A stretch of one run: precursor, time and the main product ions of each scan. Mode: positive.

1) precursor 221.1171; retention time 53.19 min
++++ (>50%): 72.981 90.930 92.032 74.031. ++ (5-20%): 87.092 161.975 180.101 56.942 137.083 166.128 208.024 151.094. + (<5%): 204.016 74.943 206.952 105.997 96.101 112.119 79.016 138.048 111.048 94.915 165.824 193.992 176.035 81.055 60.965 83.061 164.976 133.061 62.977 133.874 120.107 125.933 57.949 161.091.

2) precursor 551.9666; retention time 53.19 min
++++ (>50%): 383.762 425.828. +++ (20-50%): 467.835 239.118 355.814. ++ (5-20%): 509.903 221.163 241.078 371.168 225.069 227.013 223.006 148.957 240.139 299.031 297.022 382.669 222.132 226.047 167.012 295.118 424.937 496.202 383.018. + (<5%): 296.094 355.060 301.110 357.060 426.448 370.091 168.096 468.495 91.049 149.833 481.539 72.989.

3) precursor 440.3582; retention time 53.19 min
++++ (>50%): 89.098 384.132 102.118 57.010 423.365. +++ (20-50%): 133.141 85.023 422.194 71.045 87.070 101.027 283.063 328.016 301.937 370.939 176.959 340.112 398.809 58.921. ++ (5-20%): 121.004 363.207 73.034 154.940 224.887 123.141 327.324 69.080 344.983 111.119 239.970 358.206 370.234 378.422 94.969 58.029 255.804.

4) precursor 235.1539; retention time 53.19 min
++++ (>50%): 235.151. +++ (20-50%): 179.149 57.030. + (<5%): 118.081 123.147 217.080 95.124 137.052 109.138 218.046 161.089 81.017 121.092 207.171 119.015 135.101 147.030 159.077 173.971 189.009 219.264 69.044 149.028 179.969 175.206 165.162 133.126 83.073 150.949 104.931 132.104 40.939 162.947 143.139 66.919 156.143.

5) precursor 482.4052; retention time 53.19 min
++++ (>50%): 89.014 133.138 283.117 370.686. +++ (20-50%): 100.999 354.856 71.038 56.912 422.393 85.015 102.036 383.681 100.002 389.930 142.163 302.819 170.989 283.803 184.095. ++ (5-20%): 464.698 447.082 444.893 388.426 104.131 301.287 465.221 150.911 398.885 242.292 185.160 464.147 98.095 98.974 287.162 465.529 175.166.

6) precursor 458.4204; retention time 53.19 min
++++ (>50%): 88.113. +++ (20-50%): 127.108 308.359. ++ (5-20%): 311.184 152.919 414.980 180.958 315.189 73.884 199.032 356.665 246.801 357.180 89.007 139.117 291.768 402.899 94.945 406.150 135.128 71.008 83.057 397.870 384.475 384.840 440.273 269.208 358.805 142.942 203.027 297.130 171.049. + (<5%): 357.785 348.863 180.046 183.058.

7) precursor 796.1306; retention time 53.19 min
++++ (>50%): 102.136. ++ (5-20%): 554.943 183.900 528.036 386.808 513.038 587.021 752.340 696.106. + (<5%): 702.797 512.703 582.099 399.006 512.050 680.608 595.013 104.091 470.813 673.203 657.340 624.021 578.007 524.679 416.198 558.913 591.305 511.349 147.072 507.162 683.615 345.210 514.790 299.236 455.251 673.996 559.646.

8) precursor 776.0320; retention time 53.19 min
++++ (>50%): 512.998 428.746. +++ (20-50%): 717.986 544.917 608.217 528.968 516.966 581.080 513.911 470.889 486.025. ++ (5-20%): 594.745 516.525 88.049 402.714 512.662 554.882 593.915 579.975 444.707 612.934 401.771 400.669 402.194 548.921 540.130 527.898 469.801 485.217 470.534 239.301 498.441 567.438 387.289 474.530 471.262.

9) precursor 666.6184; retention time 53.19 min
++++ (>50%): 369.321. +++ (20-50%): 370.339. ++ (5-20%): 371.341 161.115 146.971 650.547 203.160 97.074 102.052. + (<5%): 370.702 219.174 517.739 247.286 174.962 165.181 162.949 88.064 110.887 233.065 215.003 178.085 149.022 476.681 273.225 128.029 627.106 189.063 651.424 477.111 246.160 229.062 300.198 416.460 370.014 83.039 251.249.

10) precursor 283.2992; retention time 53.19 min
++++ (>50%): 142.042. +++ (20-50%): 88.127. ++ (5-20%): 54.926. + (<5%): 142.751.

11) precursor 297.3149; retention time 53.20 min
++++ (>50%): 227.042. +++ (20-50%): 54.925 225.063 81.117 90.952 56.962. ++ (5-20%): 72.983 229.050 282.931 68.957 93.095 96.997 71.006 225.873 281.026 279.245. + (<5%): 85.074 95.017 226.244 86.985 133.123 83.070 99.120 241.147 123.004 107.110 191.015 139.115 237.196 109.036 148.977 156.096 142.066 87.977 213.230 211.119.

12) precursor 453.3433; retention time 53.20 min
++++ (>50%): 453.338. +++ (20-50%): 435.332. ++ (5-20%): 102.108 210.192 209.205. + (<5%): 226.212 326.304 132.988 121.138 336.278 379.108 345.050 111.095 267.115 163.062 322.046 220.130 417.202 174.962 212.974 100.102 434.978 397.328 147.094 333.293 393.181 123.099 356.166 316.097 312.822 116.041 425.140 408.825 70.937 112.958 247.953.

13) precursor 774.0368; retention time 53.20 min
++++ (>50%): 221.012 575.932 713.100 239.091 225.011 507.875 240.047 539.981 299.933. +++ (20-50%): 294.947 149.063 511.938 183.978 298.991 465.994 603.223 295.945 227.133 382.033 225.841 523.717 295.316 396.148 370.264 469.904 167.940 167.014 423.679 381.663 489.969. ++ (5-20%): 608.174 602.788 313.224 530.626 729.374 313.982.

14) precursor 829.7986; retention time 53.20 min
++++ (>50%): 570.625. +++ (20-50%): 184.042 523.483. ++ (5-20%): 646.468 523.871. + (<5%): 185.124 576.117 80.995 272.072 189.059 708.537 71.070 126.007 444.396 299.009 426.332 770.624 189.996 570.065 341.280 150.933 479.376 431.446 225.236 591.225 95.039 187.103 321.097 103.942 337.249 86.054 810.962 625.859 114.009 609.080 85.018.

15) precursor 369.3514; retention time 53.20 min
++++ (>50%): 128.975 111.022 284.973. +++ (20-50%): 146.960 101.117 72.913 91.035 357.735. ++ (5-20%): 355.079 57.033 166.976 149.021 300.968 299.012 268.802. + (<5%): 168.986 83.056 54.962 151.053 149.955 301.350 168.063 283.197 299.940 75.036 88.085 281.215 267.042 58.933 259.166.

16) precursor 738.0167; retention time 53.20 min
++++ (>50%): 553.987 88.124. +++ (20-50%): 585.952 526.872 468.981 553.048 357.913 426.501 427.782 385.687 401.006 659.989. ++ (5-20%): 184.111 512.153 553.476 484.834 384.741 74.038 539.120 469.533 620.964 458.801 478.415 546.711 470.743 696.062 667.155 404.858 511.670 719.905 425.837 428.306 619.627 253.091 554.704 653.710.

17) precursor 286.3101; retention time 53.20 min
++++ (>50%): 56.981 142.053. +++ (20-50%): 244.268 144.154 268.285 97.069 143.122 98.942 84.969 95.072 258.218 241.017 145.122 74.013 202.153 71.069 209.135 88.062 226.065 201.003. ++ (5-20%): 111.046 83.068 100.127 269.106 129.958 253.070 138.997 201.784 157.083 85.920 271.848 42.949 212.857 262.777 120.141 167.063.

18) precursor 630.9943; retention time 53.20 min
++++ (>50%): 370.797 355.885 412.921. +++ (20-50%): 397.791 422.385 355.219 439.707 481.939. ++ (5-20%): 523.878 470.901 463.748 629.437 369.861 466.076 454.291 412.047 228.774 372.039 285.903 496.182 284.946 335.286 419.427 431.716 303.017 496.975 398.236 524.575 251.198 225.143 102.004 520.871 376.451 94.991 408.143 424.880.

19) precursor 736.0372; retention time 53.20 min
++++ (>50%): 102.060. +++ (20-50%): 552.135. ++ (5-20%): 74.103 525.002 509.860 620.926 538.877 657.884 658.254 584.078 551.701 383.716 398.757 103.044 136.084 468.137 415.870. + (<5%): 556.708 717.866 395.864 470.931 399.761 233.140 73.073 543.133 678.242 623.587 441.116 413.344 485.256 425.885 542.074 483.173 471.233 483.691 571.444.

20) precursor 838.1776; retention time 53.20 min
++++ (>50%): 102.100. ++ (5-20%): 554.884 103.068 470.872 267.945 535.911 83.964 527.927 822.489 103.899 478.384 552.898 112.045 771.228 450.717 219.144 815.332 422.219 655.165 554.003 531.876 428.024 466.965 739.336 354.822 653.558 613.747 357.764 513.330 533.848 213.932 721.826 311.794. + (<5%): 525.270 494.296 529.866.

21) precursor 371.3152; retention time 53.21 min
++++ (>50%): 287.011 72.975 90.929 357.066. +++ (20-50%): 284.994 111.123 74.966 128.924. ++ (5-20%): 301.013 93.019 354.993 286.052 130.081 285.354 302.975 148.966 95.100 147.125 268.959 112.136 74.080 57.024 166.971 130.991 151.034 113.095 235.165 72.100 102.016 97.006 135.097 100.992 103.056 92.016 172.994 355.420.

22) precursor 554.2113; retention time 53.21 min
++++ (>50%): 385.673 427.921. +++ (20-50%): 469.870 357.757. ++ (5-20%): 426.872 512.145 511.782 225.010 223.006 453.224 356.300 102.116 357.001 384.860 240.942. + (<5%): 355.329 238.988 300.987 240.071 220.980 453.541 285.074 242.039 355.000 468.791 395.938 469.107 299.127 179.021 297.098 313.291 299.705 227.022 222.058 510.896 148.845.

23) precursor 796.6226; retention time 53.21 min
++++ (>50%): 184.042. ++ (5-20%): 102.054 185.058. + (<5%): 116.932 523.515 118.991 755.384 532.929 608.417 264.125 86.105 552.531 469.706 398.867 673.367 510.984 779.669 109.109 70.022 674.087 297.025 308.330 410.106 157.043 216.206 225.246 385.309 664.802 196.960 217.219 346.259 579.582 524.676 95.000 146.819 159.200.

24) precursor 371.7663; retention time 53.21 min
++++ (>50%): 357.713. ++ (5-20%): 285.988 356.092 72.960 91.045. + (<5%): 284.980 73.956 270.017 300.054 92.078 302.030 148.908 167.001.

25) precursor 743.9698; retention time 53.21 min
++++ (>50%): 538.899 621.032 511.814. +++ (20-50%): 454.854 412.743 496.895 469.748 427.745. ++ (5-20%): 525.878 483.913 384.787 578.978 426.784 399.677 356.723 468.767 620.035 184.109 561.822 358.987 510.891 514.801 400.901 620.449. + (<5%): 469.081 528.681 512.803 441.841 484.916 483.425 536.900 399.997 554.863 578.606 428.345 701.963.

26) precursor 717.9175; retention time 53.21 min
++++ (>50%): 512.846 523.880. +++ (20-50%): 428.957 565.923 386.873 581.005 608.020 400.816 384.744 538.958 442.761 184.154 486.008 470.749 471.049 356.772. ++ (5-20%): 358.780 88.005 484.740 495.772 580.084 516.971 428.527 498.848 521.721 594.036 527.543 456.757 496.087 443.751 551.706 373.723 510.876 399.672 413.091 516.609.

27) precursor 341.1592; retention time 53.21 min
++++ (>50%): 99.132 72.946 91.029. +++ (20-50%): 325.071. ++ (5-20%): 54.917 56.980 71.030 85.107 81.020 97.042 269.160 95.036. + (<5%): 74.998 69.025 102.051 137.033 313.134 122.994 285.128 83.052 322.967 88.934 111.125 149.052 299.194 109.023 159.083 229.265 66.936 125.022 298.821 268.098 121.068 140.834 93.125 263.204.

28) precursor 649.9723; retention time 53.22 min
++++ (>50%): 550.013 465.908. +++ (20-50%): 441.698 483.797 357.924 423.820 507.905 522.924 550.487 381.715 582.200 397.711. ++ (5-20%): 522.595 498.653 438.957 400.008 440.988 397.100 411.885 424.359 481.145 523.377 383.732 387.277 484.432 440.530 470.762 421.893 483.022 539.894 531.996 509.825 400.902 549.585 497.857 439.864.

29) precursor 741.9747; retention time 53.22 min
++++ (>50%): 184.081. +++ (20-50%): 617.871 185.021 424.808 493.769 575.844 571.040. ++ (5-20%): 535.836 523.301 508.711 411.726 451.733 668.829 298.982 699.175 186.119 88.040 617.399 89.127 170.873 535.476 536.266 447.720 557.717 481.009 557.095 408.971 539.920 408.660 531.987 536.801. + (<5%): 515.792 667.276 509.207 588.744 101.875.

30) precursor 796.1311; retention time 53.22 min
++++ (>50%): 102.057. +++ (20-50%): 102.981. ++ (5-20%): 184.073 628.890 88.095 763.326 555.988 661.316 588.587. + (<5%): 546.279 354.912 485.989 586.105 782.033 577.848 537.179 716.534 637.492 170.070 491.921 394.065 419.820 84.980 193.032 411.179 434.679 118.885 550.320 538.570 427.656 410.787 710.779 458.074 429.034 289.226 502.520.

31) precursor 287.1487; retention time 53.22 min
++++ (>50%): 99.060. +++ (20-50%): 111.087 69.053 269.084 94.962. ++ (5-20%): 160.993 124.932 82.963 177.184 203.130 116.959 149.025 54.954 133.031 162.973 227.075 231.089 62.925 146.960 185.165 213.097 270.704 66.918 97.037 80.915 217.261 244.912 114.095 108.950 158.917 173.132 174.846 56.980 72.961 87.971 71.009.

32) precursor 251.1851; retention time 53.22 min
++++ (>50%): 235.153. +++ (20-50%): 56.964 196.145 224.101 162.113 98.972 149.067 233.875 149.995. ++ (5-20%): 162.934 144.951 120.899 210.016 84.985 101.022 96.007 178.042 152.058 94.919 234.197 219.990 206.104 97.014 175.979 173.178 136.944 167.929 110.042 139.946 137.921 166.058 130.958 126.144. + (<5%): 154.159 135.893 111.072.

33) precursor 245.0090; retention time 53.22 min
++++ (>50%): 54.991 99.056 83.094 118.962. +++ (20-50%): 162.882 160.937 84.058 55.972 73.031 144.942 149.124 56.943 175.016. ++ (5-20%): 87.027 131.071 217.093 110.939 158.976 203.013 70.930 185.145 105.031 135.020 133.093 69.026 183.049 108.988 114.949 187.067 121.096 74.016 156.920 143.036 94.999 226.910 125.046.

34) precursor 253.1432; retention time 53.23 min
++++ (>50%): 228.975 197.159 98.988 57.029 141.091. +++ (20-50%): 179.038 68.934 123.085 109.041 225.056 95.064 96.970 81.079. ++ (5-20%): 66.999 236.294 235.197 71.007 217.123 89.069 151.000 119.100 160.918 105.108 193.116 133.104 199.117 136.952 85.067 59.017 155.030 83.073 112.914 146.971 235.880 138.969 189.227.

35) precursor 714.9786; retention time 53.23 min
++++ (>50%): 509.918 425.807 577.947. +++ (20-50%): 605.151 467.671 467.984 482.858 383.918 440.730 398.828 541.913 590.921. ++ (5-20%): 513.812 439.656 562.859 355.963 548.898 535.976 466.993 471.763 121.099 514.543 510.678 525.830 520.775 397.868 578.330 537.129 535.604 564.012 492.795 429.650 465.736 494.744 563.242 577.513.

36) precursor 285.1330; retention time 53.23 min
++++ (>50%): 99.015 144.063 88.030 56.941 142.062 143.116 268.867. +++ (20-50%): 109.099 62.957 271.188 54.963 160.904 89.041 85.089. ++ (5-20%): 80.994 95.090 71.025 243.182 239.080 97.075 225.036 213.069 267.007 124.975 222.803 169.096 146.850 171.048 69.062 196.992 116.837 210.799 123.034 86.078 173.035 102.952.

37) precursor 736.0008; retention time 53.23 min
++++ (>50%): 102.088. +++ (20-50%): 88.120. ++ (5-20%): 551.955 583.980 74.085 524.793 467.916 510.266 399.802 509.911 482.952 426.126 525.173 512.685. + (<5%): 440.774 402.938 425.678 537.919 552.605 444.050 538.965 572.130 485.694 552.944 657.697 589.945 455.813 424.957 612.702 621.227 481.800 585.254 397.897 470.844 474.850 490.167.

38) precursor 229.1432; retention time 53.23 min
++++ (>50%): 69.066 54.917. +++ (20-50%): 88.115 115.108 151.016 108.100 101.010 56.990 82.918 95.050 97.055 105.007. ++ (5-20%): 67.077 109.113 89.051 142.000 110.968 80.927 155.001 187.084 98.994 42.902 172.958 123.075 144.972 142.929 201.009 182.976 121.150 211.032 140.957 146.991 85.091 152.899 71.052 125.113.

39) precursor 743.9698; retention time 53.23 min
++++ (>50%): 539.951 621.856 512.701 497.775 183.918 455.756. +++ (20-50%): 620.922 428.974 513.121 413.721 526.796 401.716. ++ (5-20%): 427.660 579.972 512.093 469.672 511.721 412.990 470.876 544.887 414.196 726.761 427.001 540.327 400.976 703.084 353.972 470.433 631.594 428.089 578.946 443.807 484.904 525.845 497.081 357.682.

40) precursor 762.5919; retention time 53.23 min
++++ (>50%): 184.081. +++ (20-50%): 185.081. ++ (5-20%): 185.991. + (<5%): 86.083 102.099 87.933 298.966 567.761 621.522 498.406.

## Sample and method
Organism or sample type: Homo sapiens
Mass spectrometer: Orbitrap Eclipse
Material: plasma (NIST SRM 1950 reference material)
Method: MS/MS in quadrupole linear ion trap
Project: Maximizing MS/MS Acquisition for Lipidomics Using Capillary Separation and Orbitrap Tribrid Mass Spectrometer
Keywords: lipidomics, nanoLC, tribrid instrument
